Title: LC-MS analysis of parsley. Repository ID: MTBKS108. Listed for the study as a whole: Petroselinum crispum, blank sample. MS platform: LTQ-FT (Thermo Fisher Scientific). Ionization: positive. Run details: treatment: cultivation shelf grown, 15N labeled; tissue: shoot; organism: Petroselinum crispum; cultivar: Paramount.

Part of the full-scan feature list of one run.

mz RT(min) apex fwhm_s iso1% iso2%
426.8237 11.52 9.1e4 16 - -
512.7839 11.52 4.6e4 14 - -
208.8844 11.52 4.5e4 20 - -
753.6381 11.52 4.0e4 12 52 15
764.6700 11.52 3.1e4 14 - -
290.8434 11.52 3.0e4 18 - -
668.6769 11.52 3.0e4 14 - -
258.9002 11.52 2.3e4 20 - -
962.5437 11.56 1.3e5 10 19 106
630.6916 11.56 9.9e4 12 - -
678.7093 11.56 9.8e4 14 5 40
714.6535 11.56 8.9e4 12 - -
462.7679 11.56 7.0e4 16 - -
669.6761 11.56 6.8e4 12 42 11
762.6713 11.56 6.1e4 14 - -
798.6165 11.56 5.9e4 14 - -
882.5787 11.56 5.4e4 16 - -
1048.5063 11.56 4.5e4 12 19 32
846.6343 11.56 4.4e4 16 - -
1046.5069 11.56 3.4e4 12 31 -
378.8061 11.56 3.3e4 18 - -
837.6017 11.56 3.0e4 14 70 25
966.5422 11.56 2.9e4 12 - -
848.6323 11.56 2.6e4 14 20 33
585.7136 11.56 2.5e4 12 36 -
294.8443 11.56 2.3e4 18 - -
752.6385 11.56 2.2e4 14 - -
502.7938 11.56 2.1e4 12 - -
930.5975 11.56 2.0e4 14 - -
584.7148 11.56 2.0e4 14 - -
932.5960 11.56 1.9e4 14 - -
544.7164 11.56 1.7e4 16 - -
562.9499 11.56 1.7e4 90 - -
460.7587 11.56 1.6e4 18 - -
229.1103 11.56 1.6e4 10 - -
843.0915 11.56 1.6e4 88 - -
517.7157 11.56 1.5e4 88 - -
836.6031 11.56 1.5e4 14 - -
922.5633 11.56 1.4e4 12 - -
584.7572 11.59 8.6e4 12 6 36
668.7193 11.59 6.3e4 12 10 52
500.7955 11.59 6.0e4 12 - -
416.8336 11.59 4.9e4 12 - -
752.6815 11.59 3.8e4 12 18 60
191.1542 11.59 3.2e4 10 - -
836.6447 11.59 2.4e4 10 - -
838.6418 11.59 1.6e4 12 - -
921.5639 11.59 1.5e4 12 - -
602.7674 11.62 1.2e5 8 - -
518.8057 11.62 7.8e4 8 - -
434.8442 11.62 5.3e4 8 - -
604.7662 11.62 4.5e4 8 - -
686.7292 11.62 3.8e4 8 - -
332.8717 11.62 3.4e4 14 - -
770.6920 11.62 3.0e4 10 - -
688.7289 11.62 1.8e4 8 - -
772.6906 11.62 1.5e4 8 - -
302.9885 11.66 1.2e5 9 - -
350.8824 11.66 5.2e4 10 - -
630.7759 11.66 4.7e4 9 - -
546.8138 11.66 4.7e4 9 - -
462.8521 11.66 3.7e4 9 - -
378.8904 11.66 3.6e4 9 - -
632.7738 11.66 2.0e4 8 - -
266.9207 11.66 1.7e4 9 - -
294.9157 11.66 1.7e4 14 - -
392.9060 11.69 1.2e5 9 - -
560.8297 11.69 8.6e4 9 - -
476.8680 11.69 7.1e4 9 - -
478.8661 11.69 2.1e4 9 - -
219.0270 11.69 1.6e4 11 - -
396.9736 11.73 6.1e4 9 - -
308.9444 11.73 5.2e4 6 - -
396.9869 11.73 2.2e4 9 - -
465.0421 11.73 1.5e4 9 - -
373.0459 11.76 1.1e5 8 5 -
409.0459 11.76 6.4e4 8 - -
187.0266 11.76 6.0e4 10 - -
567.0998 11.76 3.3e4 8 - -
359.0176 11.76 1.9e4 8 - -
371.0898 11.80 5.4e4 8 - -
335.0900 11.80 5.2e4 8 - -
705.1859 11.80 4.8e4 12 17 -
565.1430 11.80 4.6e4 8 13 -
529.1432 11.80 4.0e4 10 15 -
309.0585 11.80 3.5e4 6 12 8
149.0705 11.80 2.1e4 8 - -
369.1337 11.83 4.2e4 8 8 -
815.2927 11.83 3.9e4 8 30 -
477.1584 11.83 3.2e4 12 14 -
185.0704 11.83 1.7e4 12 - -
296.1368 11.83 1.7e4 8 - -
309.0582 11.87 5.4e4 10 8 6
653.2383 11.90 5.4e4 10 22 -
463.1788 11.90 2.3e4 10 14 -
815.2774 11.93 2.4e4 8 36 -
419.1521 11.97 1.3e5 10 11 -
1181.4038 11.97 5.5e4 10 44 12
1071.3111 11.97 2.7e4 16 48 14
279.0475 11.97 2.0e4 8 - -
409.0868 11.97 2.0e4 12 - -
389.1415 12.00 8.2e4 10 12 -
297.1075 12.00 5.0e4 10 - -
961.2978 12.00 3.0e4 14 43 -
596.0451 12.00 2.1e4 10 - -
646.1186 12.00 1.7e4 10 - -
259.1071 12.03 8.6e4 14 8 -
505.1521 12.03 7.9e4 12 15 -
727.2615 12.03 3.5e4 10 24 -
617.1676 12.03 2.0e4 14 21 -
652.2283 12.03 1.9e4 12 - -
491.1622 12.03 1.6e4 24 23 -
395.1076 12.03 1.4e4 12 - -
149.0570 12.07 7.3e4 18 4 -
149.0576 12.07 5.1e4 18 6 -
329.1205 12.07 3.1e4 12 15 -
667.2040 12.07 2.7e4 14 30 -
359.1311 12.10 2.3e4 10 - -
623.2143 12.10 2.3e4 14 25 -
183.0852 12.10 1.7e4 6 - -
307.1281 12.10 1.5e4 12 - -
221.0415 12.14 4.0e4 8 - -
490.1761 12.14 1.7e4 22 - -
557.1102 12.14 1.7e4 16 23 -
395.0582 12.14 1.6e4 18 - -
613.8613 12.14 1.5e4 14 - -
851.2041 12.17 2.1e4 28 - -
513.1208 12.17 1.6e4 20 - -
517.0606 12.17 1.5e4 16 17 -
565.2089 12.20 1.3e5 14 20 3
509.1832 12.20 1.4e4 14 - -
613.8496 12.23 1.7e4 14 - -
552.4650 12.23 1.6e4 10 - -
526.1579 12.23 1.6e4 10 - -
690.5779 12.23 1.5e4 12 - -
523.1989 12.27 9.8e4 12 19 -
521.1831 12.27 5.3e4 14 21 9
392.1245 12.27 2.0e4 14 34 -
249.0370 12.27 1.7e4 8 - -
581.5429 12.27 1.7e4 12 - -
389.1230 12.27 1.6e4 18 - -
649.9572 12.27 1.5e4 12 - -
413.1051 12.30 7.9e4 12 13 8
418.0764 12.30 5.8e4 22 15 -
411.0896 12.30 5.0e4 14 16 10
417.1598 12.30 2.4e4 14 16 -
301.0854 12.30 1.6e4 20 - -
463.1418 12.30 1.5e4 18 - -
281.0630 12.34 5.1e4 16 9 -
755.2205 12.34 2.9e4 14 30 -
757.2360 12.34 2.5e4 11 37 -
580.1292 12.34 2.2e4 16 21 -
479.1733 12.34 1.9e4 16 23 -
493.1781 12.34 1.7e4 26 36 -
727.2254 12.37 1.0e5 12 24 -
443.1159 12.37 3.3e4 21 10 -
917.2745 12.37 2.1e4 12 33 -
962.2381 12.37 1.7e4 90 - -
575.1585 12.37 1.6e4 12 - -
964.8185 12.37 1.6e4 88 - -
613.8759 12.37 1.6e4 12 - -
915.2593 12.37 1.5e4 12 32 -
725.2104 12.41 1.2e5 12 20 -
545.1475 12.41 6.3e4 10 16 -
689.2702 12.41 5.9e4 19 22 5
362.1657 12.41 3.3e4 17 10 -
653.2042 12.41 2.4e4 12 23 -
947.2844 12.41 1.5e4 12 - -
441.1004 12.44 9.2e4 12 7 3
705.1847 12.44 8.6e4 10 20 -
723.1951 12.44 4.9e4 12 19 10
669.2450 12.44 4.8e4 12 23 -
249.0373 12.44 4.1e4 19 - -
219.0267 12.44 4.0e4 19 - -
639.2109 12.44 2.9e4 12 20 -
866.3351 12.44 2.2e4 12 28 -
740.1668 12.44 2.0e4 14 23 -
462.1306 12.44 1.9e4 12 42 -
623.1756 12.44 1.7e4 12 51 -
1157.3951 12.44 1.7e4 12 44 -
603.1534 12.44 1.6e4 14 21 -
652.2293 12.44 1.6e4 12 - -
649.2184 12.47 1.0e5 10 17 -
543.1176 12.47 7.8e4 14 18 6
505.1765 12.47 6.4e4 10 14 10
487.1659 12.47 4.8e4 12 19 -
343.1235 12.47 2.2e4 12 - -
1026.3730 12.47 2.1e4 12 60 18
543.1450 12.47 2.0e4 14 19 -
657.2441 12.58 5.0e4 13 18 -
857.2529 12.58 3.0e4 13 29 11
659.2601 12.58 2.5e4 11 23 -
463.1790 12.58 1.8e4 18 13 -
315.1286 12.61 1.8e4 16 - -
1191.4274 12.69 6.5e4 14 44 16
645.1273 12.69 3.1e4 18 19 -
1045.3703 12.69 1.9e4 16 36 13
1229.3846 12.69 1.7e4 12 46 -
323.0740 12.73 3.5e4 12 - -
693.1855 12.77 5.4e4 10 18 -
